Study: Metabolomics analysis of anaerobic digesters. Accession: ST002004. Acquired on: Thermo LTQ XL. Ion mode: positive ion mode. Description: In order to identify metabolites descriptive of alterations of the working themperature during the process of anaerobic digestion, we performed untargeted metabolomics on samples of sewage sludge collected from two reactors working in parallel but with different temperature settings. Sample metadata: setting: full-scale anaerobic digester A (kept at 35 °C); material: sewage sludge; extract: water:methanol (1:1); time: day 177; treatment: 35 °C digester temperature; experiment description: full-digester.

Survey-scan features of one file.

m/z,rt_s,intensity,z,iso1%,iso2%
449.217,816,1.8e4,-,-,-
284.085,816,1.6e4,-,-,-
194.606,816,1.2e4,-,-,-
130.058,816,1.0e4,-,-,-
305.157,816,8.7e3,-,-,-
391.224,816,7.9e3,-,-,-
309.098,817,3.0e4,-,-,-
104.107,817,1.2e4,-,-,-
165.109,818,2.3e5,-,-,-
74.096,818,1.3e5,-,-,-
234.917,818,9.8e3,-,-,-
82.969,818,9.6e3,-,-,-
140.001,819,3.4e5,-,-,-
82.026,819,1.4e4,-,-,-
131.117,820,8.0e4,-,-,-
77.071,820,1.5e4,-,-,-
124.086,820,9.1e3,-,-,-
240.015,820,2.1e4,-,-,-
180.978,821,2.7e5,-,-,-
222.005,821,8.0e4,-,-,-
200.018,821,3.4e4,-,-,-
320.094,821,9.0e3,-,-,-
240.999,822,1.2e5,-,-,-
237.978,822,5.8e4,-,-,-
200.027,822,3.9e4,-,-,-
496.956,822,2.0e4,-,-,-
262.042,822,1.5e4,-,-,-
146.099,822,1.3e4,-,-,-
546.401,822,1.1e4,-,-,-
330.897,822,1.0e4,-,-,-
267.172,822,8.9e3,-,-,-
376.932,822,8.0e3,-,-,-
287.117,823,1.0e5,-,-,-
98.975,823,6.2e4,-,-,-
307.488,823,9.5e3,-,-,-
158.012,824,2.8e5,-,-,-
278.955,824,8.1e4,-,-,-
102.034,824,1.4e4,-,-,-
356.472,824,1.2e4,-,-,-
370.295,824,1.0e4,-,-,-
398.988,824,8.2e3,-,-,-
338.967,825,9.6e4,-,-,-
384.082,825,3.7e4,-,-,-
141.005,825,2.8e4,-,-,-
192.052,825,1.5e4,-,-,-
320.978,825,1.2e4,-,-,-
360.958,825,1.2e4,-,-,-
201.020,825,1.0e4,-,-,-
181.981,825,8.7e3,-,-,-
162.989,825,8.4e3,-,-,-
90.526,825,8.2e3,-,-,-
158.984,826,2.4e4,-,-,-
261.130,826,9.9e3,-,-,-
222.026,826,7.8e3,-,-,-
105.042,827,2.9e4,-,-,-
512.929,827,1.1e4,-,-,-
191.022,827,1.0e4,-,-,-
222.152,827,7.3e3,-,-,-
151.096,828,9.2e3,-,-,-
164.117,828,1.7e4,-,-,-
420.971,828,1.3e4,-,-,-
572.942,828,1.0e4,-,-,-
159.015,828,8.4e3,-,-,-
81.520,829,1.7e4,-,-,-
289.113,829,8.9e3,-,-,-
306.264,829,7.9e3,-,-,-
146.094,830,1.7e4,-,-,-
197.960,830,1.0e4,-,-,-
436.945,831,1.7e4,-,-,-
98.975,832,5.6e4,-,-,-
243.287,832,1.3e4,-,-,-
355.945,832,1.1e4,-,-,-
59.073,832,7.8e3,-,-,-
158.986,833,1.8e4,-,-,-
197.955,833,1.3e4,-,-,-
200.105,833,9.5e3,-,-,-
305.157,833,7.7e3,-,-,-
165.109,834,2.3e5,1,7,-
257.967,834,1.2e4,-,-,-
335.947,834,1.0e4,-,-,-
568.332,834,1.0e4,-,-,-
200.945,834,8.9e3,-,-,-
200.019,835,4.3e4,-,-,-
309.099,835,1.4e4,-,-,-
146.093,836,2.6e4,-,-,-
165.013,836,1.0e4,-,-,-
202.969,836,9.3e3,-,-,-
140.005,836,7.7e3,-,-,-
123.091,836,4.1e5,-,-,-
114.091,836,1.9e4,-,-,-
166.113,836,1.7e4,-,-,-
218.934,836,8.5e3,-,-,-
199.180,836,7.6e3,-,-,-
268.098,837,2.5e4,-,-,-
200.018,837,2.5e4,-,-,-
61.047,837,1.1e4,-,-,-
139.989,838,1.1e4,-,-,-
158.001,838,1.0e4,-,-,-
277.478,838,9.6e3,-,-,-
480.280,838,9.0e3,-,-,-
196.937,838,8.1e3,-,-,-
196.954,839,1.2e4,-,-,-
118.086,840,3.4e4,-,-,-
185.021,840,1.2e4,-,-,-
109.076,840,8.5e3,-,-,-
98.975,841,1.8e4,-,-,-
164.099,841,1.3e4,-,-,-
123.091,842,3.5e5,-,-,-
256.950,842,1.6e4,-,-,-
339.970,842,8.4e3,-,-,-
101.071,843,5.0e4,-,-,-
256.946,843,1.2e4,-,-,-
139.999,843,1.2e4,-,-,-
98.000,843,1.2e4,-,-,-
139.993,843,9.5e3,-,-,-
165.109,844,2.2e5,-,-,-
112.896,844,2.0e4,-,-,-
286.108,844,1.5e4,-,-,-
261.131,844,9.8e3,-,-,-
105.042,844,3.4e4,-,-,-
146.094,844,2.3e4,-,-,-
326.067,844,2.1e4,-,-,-
177.006,844,1.1e4,-,-,-
242.003,844,8.2e3,-,-,-
512.930,845,1.4e4,-,-,-
122.964,845,1.1e4,-,-,-
167.110,845,1.1e4,-,-,-
464.305,845,1.0e4,-,-,-
222.151,845,8.7e3,-,-,-
257.968,845,8.1e3,-,-,-
192.052,846,1.2e4,-,-,-
174.895,846,1.2e4,-,-,-
207.159,846,8.1e3,-,-,-
164.140,847,1.7e4,-,-,-
151.096,847,1.3e4,-,-,-
164.121,847,1.2e4,-,-,-
139.991,848,1.7e4,-,-,-
164.079,848,1.5e4,-,-,-
286.121,848,1.5e4,-,-,-
200.035,848,8.7e3,-,-,-
164.117,849,2.1e4,-,-,-
356.472,849,8.1e3,-,-,-
139.998,850,1.1e4,-,-,-
197.960,850,8.4e3,-,-,-
200.063,851,1.2e4,-,-,-
202.969,851,1.1e4,-,-,-
218.943,851,1.0e4,-,-,-
199.982,851,9.5e3,-,-,-
59.053,851,8.0e3,-,-,-
147.095,851,7.4e3,-,-,-
77.071,852,2.1e4,-,-,-
139.987,852,1.4e4,-,-,-
181.981,852,1.2e4,-,-,-
158.981,852,1.1e4,-,-,-
330.336,852,9.2e3,-,-,-
72.879,852,8.3e3,-,-,-
325.072,852,2.4e4,-,-,-
200.032,852,1.1e4,-,-,-
480.280,852,9.3e3,-,-,-
212.086,854,1.1e4,-,-,-
320.978,854,1.0e4,-,-,-
130.058,854,8.4e3,-,-,-
496.956,855,1.6e4,-,-,-
159.015,855,1.0e4,-,-,-
370.295,857,1.3e4,-,-,-
83.060,857,7.8e3,-,-,-
165.109,858,2.4e5,-,-,-
183.047,858,2.4e4,-,-,-
325.073,858,2.0e4,-,-,-
234.908,858,1.5e4,-,-,-
199.001,858,1.3e4,-,-,-
256.957,858,1.2e4,-,-,-
193.143,858,9.7e3,-,-,-
167.110,858,9.5e3,-,-,-
267.171,858,8.0e3,-,-,-
122.964,858,7.8e3,-,-,-
259.060,859,1.0e4,-,-,-
163.132,859,7.4e3,-,-,-
546.399,860,2.0e4,-,-,-
391.284,860,1.1e4,-,-,-
109.076,860,7.3e3,-,-,-
104.992,861,4.2e4,-,-,-
82.026,861,1.1e4,-,-,-
146.093,862,3.6e4,-,-,-
146.980,862,1.4e4,-,-,-
172.907,862,8.0e3,-,-,-
158.012,863,2.8e5,-,-,-
118.086,863,2.7e4,-,-,-
398.988,863,1.0e4,-,-,-
165.109,864,2.4e5,-,-,-
178.125,864,3.8e4,-,-,-
104.992,864,3.6e4,-,-,-
568.332,864,9.1e3,-,-,-
194.605,864,7.7e3,-,-,-
294.929,865,5.7e4,-,-,-
81.520,865,2.3e4,-,-,-
256.947,865,2.1e4,-,-,-
223.010,865,1.3e4,-,-,-
164.106,867,8.1e4,-,-,-
200.018,867,3.7e4,-,-,-
60.057,867,1.1e4,-,-,-
164.097,867,1.0e4,-,-,-
107.031,868,1.1e4,-,-,-
158.012,869,3.2e5,1,3,-
98.975,869,5.1e4,-,-,-
185.021,869,1.9e4,-,-,-
153.090,869,1.1e4,-,-,-
330.336,869,7.6e3,-,-,-
166.106,870,1.4e5,1,7,-
200.019,870,5.4e4,-,-,-
243.287,870,1.3e4,-,-,-
320.979,870,1.1e4,-,-,-
256.953,871,1.5e4,-,-,-
296.927,871,9.8e3,-,-,-
158.984,872,2.7e4,-,-,-
61.047,872,1.8e4,-,-,-
242.087,872,1.5e4,-,-,-
200.010,872,1.2e4,-,-,-
411.321,872,8.6e3,-,-,-
356.939,872,7.5e3,-,-,-
200.042,873,2.1e4,-,-,-
124.024,873,9.3e3,-,-,-
200.028,874,3.4e4,-,-,-
321.131,874,9.0e3,-,-,-
165.050,875,2.9e4,-,-,-
202.056,875,1.8e4,-,-,-
301.008,875,1.7e4,-,-,-
184.045,875,7.0e4,1,14,-
146.094,875,1.7e4,-,-,-
143.994,875,1.7e4,-,-,-
326.065,875,1.4e4,-,-,-
200.010,875,1.1e4,-,-,-
201.072,875,8.9e3,-,-,-
142.034,876,1.3e4,-,-,-
551.355,876,1.0e4,-,-,-
406.202,876,9.6e3,-,-,-
177.006,876,9.4e3,-,-,-
324.060,876,8.9e3,-,-,-
260.957,877,7.4e3,-,-,-
183.061,878,3.2e4,-,-,-
325.073,878,2.4e4,-,-,-
307.488,878,1.6e4,-,-,-
104.107,878,1.1e4,-,-,-
98.965,878,7.9e3,-,-,-
98.975,879,6.0e4,-,-,-
282.013,880,2.0e4,-,-,-
196.954,880,1.4e4,-,-,-
496.956,880,1.2e4,-,-,-
181.025,880,9.2e3,-,-,-
261.130,881,1.3e4,-,-,-
262.042,881,1.1e4,-,-,-
287.116,882,7.3e4,-,-,-
200.018,882,5.2e4,-,-,-
104.106,882,1.1e4,-,-,-
339.970,882,8.3e3,-,-,-
256.954,882,8.2e3,-,-,-
316.001,883,7.5e4,-,-,-
218.996,883,3.5e4,-,-,-
198.950,883,2.9e4,-,-,-
200.042,883,2.3e4,-,-,-
286.107,883,1.7e4,-,-,-
455.347,883,1.2e4,-,-,-
256.939,883,9.9e3,-,-,-
164.128,883,9.0e3,-,-,-
192.544,883,8.1e3,-,-,-
163.132,883,7.4e3,-,-,-
81.520,883,2.2e4,-,-,-
186.043,883,1.2e4,-,-,-
218.943,883,9.0e3,-,-,-
72.879,883,7.6e3,-,-,-
158.012,885,3.7e5,-,-,-
164.171,885,1.8e4,-,-,-
480.280,885,1.1e4,-,-,-
124.095,885,8.9e3,-,-,-
141.005,886,2.8e4,-,-,-
256.950,886,1.6e4,-,-,-
391.284,886,1.3e4,-,-,-
139.989,886,1.1e4,-,-,-
59.054,886,7.8e3,-,-,-
232.929,886,7.4e3,-,-,-
98.975,887,6.2e4,-,-,-
164.117,887,2.4e4,-,-,-
241.528,887,2.1e4,-,-,-
219.021,887,1.2e4,-,-,-
157.999,887,9.9e3,-,-,-
200.013,888,2.5e4,-,-,-
223.010,888,1.5e4,-,-,-
473.991,888,8.3e3,-,-,-
318.990,888,7.6e3,-,-,-
200.028,889,4.2e4,-,-,-
414.321,889,1.3e4,-,-,-
202.027,890,2.7e4,-,-,-
277.478,890,2.0e4,-,-,-
172.907,890,8.0e3,-,-,-
354.941,891,1.2e5,-,-,-
377.007,891,4.8e4,-,-,-
220.021,891,4.5e4,-,-,-
298.994,891,2.9e4,-,-,-
307.488,891,2.4e4,-,-,-
158.981,891,1.5e4,-,-,-
317.005,891,7.7e3,-,-,-
260.044,891,2.1e5,1,10,6
146.099,891,1.6e4,-,-,-
259.060,891,1.4e4,-,-,-
151.096,891,1.4e4,-,-,-
243.287,891,1.1e4,-,-,-
162.989,891,9.3e3,-,-,-
218.028,892,8.6e3,-,-,-
168.123,892,7.6e3,-,-,-
287.117,893,8.6e4,1,17,-
241.049,893,6.5e4,-,-,-
200.019,893,6.4e4,-,-,-
158.985,893,4.0e4,-,-,-
358.012,893,3.9e4,-,-,-
474.974,893,3.6e4,-,-,-
146.094,893,3.3e4,-,-,-
158.986,893,3.2e4,-,-,-
158.983,893,2.3e4,-,-,-
107.031,893,2.3e4,-,-,-
102.034,893,2.1e4,-,-,-
191.022,893,1.9e4,-,-,-
208.557,893,1.9e4,-,-,-
114.091,893,1.8e4,-,-,-
117.113,893,1.7e4,-,-,-
96.921,893,1.7e4,-,-,-
301.984,893,1.6e4,-,-,-
200.034,893,1.6e4,-,-,-
355.944,893,1.6e4,-,-,-
194.604,893,1.5e4,-,-,-
452.918,893,1.5e4,-,-,-
139.992,893,1.5e4,-,-,-
159.015,893,1.4e4,-,-,-
200.105,893,1.4e4,-,-,-
411.321,893,1.3e4,-,-,-
260.957,893,1.3e4,-,-,-
496.956,893,1.2e4,-,-,-
200.037,893,1.2e4,-,-,-
297.991,894,3.8e5,-,-,-
256.964,894,2.5e5,1,6,-
286.483,894,1.1e4,-,-,-
335.947,894,8.1e3,-,-,-
200.014,895,2.4e4,-,-,-
104.992,895,2.3e4,-,-,-
200.032,895,2.1e4,-,-,-
193.143,895,1.0e4,-,-,-
294.920,895,9.7e3,-,-,-
82.026,895,7.4e3,-,-,-
201.026,896,2.8e5,-,-,-
164.080,896,1.6e4,-,-,-
164.140,896,1.5e4,-,-,-
256.939,896,1.3e4,-,-,-
104.107,896,1.2e4,-,-,-
316.985,897,4.1e5,-,-,-
199.039,897,3.9e5,-,-,-
158.012,897,3.6e5,-,-,-
165.109,897,2.3e5,-,-,-
414.953,897,6.4e4,-,-,-
81.988,897,5.7e4,-,-,-
222.026,897,1.2e4,-,-,-
590.425,898,1.2e4,-,-,-
391.225,898,1.2e4,-,-,-
200.063,898,1.1e4,-,-,-
356.472,899,1.7e4,-,-,-
239.106,899,1.0e4,-,-,-
200.018,899,7.4e4,-,-,-
158.993,899,1.4e4,-,-,-
286.107,899,1.3e4,-,-,-
219.013,899,1.3e4,-,-,-
218.029,899,1.2e4,-,-,-
301.008,899,1.0e4,-,-,-
391.284,899,8.7e3,-,-,-
200.026,901,6.8e4,-,-,-
217.049,901,6.4e4,-,-,-
98.975,901,5.7e4,-,-,-
164.114,901,2.4e4,-,-,-
232.929,902,1.5e4,-,-,-
98.965,902,1.0e4,-,-,-
207.159,902,7.6e3,-,-,-
83.060,902,7.5e3,-,-,-
330.336,902,7.3e3,-,-,-
105.042,903,2.1e4,-,-,-
228.494,903,1.2e4,-,-,-
256.944,903,1.2e4,-,-,-
139.989,903,1.2e4,-,-,-
164.099,903,1.1e4,-,-,-
325.073,903,1.1e4,-,-,-
192.544,903,9.2e3,-,-,-
202.019,904,2.2e4,-,-,-
228.001,904,1.2e4,-,-,-
165.109,905,2.5e5,-,-,-
512.930,905,1.9e4,-,-,-
143.994,905,1.4e4,-,-,-
199.982,905,1.2e4,-,-,-
107.031,905,1.1e4,-,-,-
167.110,905,9.7e3,-,-,-
218.996,906,3.3e4,-,-,-
317.989,906,3.1e4,-,-,-
146.093,906,2.6e4,-,-,-
104.107,906,2.0e4,-,-,-
365.969,906,1.4e4,-,-,-
